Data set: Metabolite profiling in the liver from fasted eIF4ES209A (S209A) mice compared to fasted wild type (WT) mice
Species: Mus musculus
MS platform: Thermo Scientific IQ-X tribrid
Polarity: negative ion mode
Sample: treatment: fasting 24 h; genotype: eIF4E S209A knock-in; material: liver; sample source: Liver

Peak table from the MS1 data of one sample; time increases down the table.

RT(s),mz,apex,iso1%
258,116.040,1.5e4,-
258,220.029,1.4e4,-
258,165.041,1.4e4,-
259,287.008,9.8e4,-
259,245.078,4.5e4,-
259,132.868,3.8e4,-
259,435.090,3.4e4,-
259,208.986,2.9e4,-
259,134.865,2.7e4,-
259,215.068,2.0e4,-
259,98.967,1.9e4,-
259,281.115,1.8e4,-
259,223.798,1.4e4,-
261,390.134,7.8e4,-
261,462.192,5.0e4,24
261,207.045,1.8e4,-
261,344.118,1.7e4,-
262,124.987,4.0e4,-
262,420.199,3.6e4,21
262,159.078,2.6e4,-
262,110.036,2.2e4,-
262,383.103,1.6e4,-
264,728.153,8.3e4,26
264,124.997,6.3e4,-
264,152.535,4.5e4,-
264,363.573,4.2e4,24
264,299.008,2.4e4,-
264,342.567,1.5e4,-
265,317.019,1.9e5,9
265,79.957,1.2e5,-
265,411.110,1.0e5,15
265,73.030,6.2e4,-
265,125.991,5.9e4,-
265,106.981,4.7e4,-
265,476.108,3.6e4,-
267,315.003,1.3e5,9
267,537.108,5.7e4,19
267,336.080,5.7e4,11
267,468.122,5.7e4,-
267,124.986,4.3e4,-
